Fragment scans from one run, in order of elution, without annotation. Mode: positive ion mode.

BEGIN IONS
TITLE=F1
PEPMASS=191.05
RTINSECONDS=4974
98.9765 8
116.9872 50
116.9957 10
119.0029 22
129.9586 100
144.9821 97
145.0269 12
145.9899 59
146.9977 12
162.9561 6
162.9926 11
163.0374 7
175.0489 49
175.9640 18
END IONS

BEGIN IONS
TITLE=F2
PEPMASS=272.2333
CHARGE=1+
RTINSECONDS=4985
65.0638 6
120.9939 5
136.0054 10
159.1927 5
165.8640 5
183.2375 5
214.2476 5
226.9275 8
229.0958 100
243.9592 6
255.1703 38
257.0801 16
257.9194 8
268.0382 6
END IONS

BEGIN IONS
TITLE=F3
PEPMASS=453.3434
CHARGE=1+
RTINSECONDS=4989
209.1649 36
210.1488 8
210.1681 6
226.1914 11
336.2281 22
337.2314 8
417.3228 5
435.3330 93
436.3363 100
453.3434 6
END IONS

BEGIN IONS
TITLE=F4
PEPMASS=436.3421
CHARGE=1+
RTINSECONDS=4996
209.1648 16
210.1487 10
210.1683 13
211.1523 8
226.1914 37
227.1951 28
336.2278 46
337.2317 100
337.9717 6
389.8545 4
391.2845 12
417.3214 6
418.3258 42
436.3367 4
END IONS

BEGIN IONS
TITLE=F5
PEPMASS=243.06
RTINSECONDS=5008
169.0270 47
181.9302 12
187.0376 100
196.9535 47
197.0331 33
197.0583 72
197.9612 5
198.9692 5
214.9641 7
215.0690 12
224.9935 10
225.0645 94
225.9774 16
227.9356 14
END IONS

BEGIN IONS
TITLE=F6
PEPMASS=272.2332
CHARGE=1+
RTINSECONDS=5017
119.9953 4
123.0005 3
163.0206 3
180.0563 3
181.8589 3
215.0695 10
221.9992 3
226.9282 10
228.2167 4
229.0959 100
254.2459 3
254.9312 6
255.1704 27
257.0794 21
END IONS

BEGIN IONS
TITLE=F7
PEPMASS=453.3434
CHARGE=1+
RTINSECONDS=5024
209.1649 22
210.1490 5
210.1682 5
226.1913 6
336.2281 14
337.2315 6
435.3331 58
436.3364 100
453.3434 4
END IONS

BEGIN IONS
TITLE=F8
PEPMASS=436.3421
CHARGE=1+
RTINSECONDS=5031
176.0963 4
209.1652 19
210.1488 16
210.1681 11
211.1521 7
226.1913 35
227.1949 27
336.2283 42
337.2316 100
389.8518 6
391.2841 22
392.8391 5
418.3258 41
436.3368 7
END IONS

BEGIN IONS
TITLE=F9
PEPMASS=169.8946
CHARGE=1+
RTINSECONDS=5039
51.9682 6
107.1356 7
117.9795 8
119.9678 15
119.9752 39
119.9954 100
120.0235 35
120.9652 11
123.8945 6
125.1074 12
136.0057 9
147.0143 6
151.9066 25
167.8469 7
END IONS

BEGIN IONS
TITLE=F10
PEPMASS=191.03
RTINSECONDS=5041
90.9800 5
116.9957 19
119.0114 13
129.9586 3
145.0270 30
145.9899 5
147.0426 8
163.0376 18
175.0487 100
END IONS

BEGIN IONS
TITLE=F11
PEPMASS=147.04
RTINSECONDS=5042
90.9800 21
114.9801 9
115.9879 12
116.9755 6
116.9957 100
117.9834 3
118.9912 15
119.0114 8
119.9954 7
140.9957 14
141.9835 5
142.9912 12
143.0114 13
END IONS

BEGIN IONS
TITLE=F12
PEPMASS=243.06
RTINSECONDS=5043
154.0036 6
169.0271 53
187.0376 100
197.0332 28
197.0582 71
215.0690 11
224.9934 13
225.0644 78
225.9774 20
238.9726 6
END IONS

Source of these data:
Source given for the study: environmental samples
MS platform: LTQ Orbitrap Velos Pro
Sample: treatment: DBNPA biocide; material: stream water; setting: East Elk stream; microcosm type: abiotic; time: day 7; health: hydraulic fracturing unimpacted
Data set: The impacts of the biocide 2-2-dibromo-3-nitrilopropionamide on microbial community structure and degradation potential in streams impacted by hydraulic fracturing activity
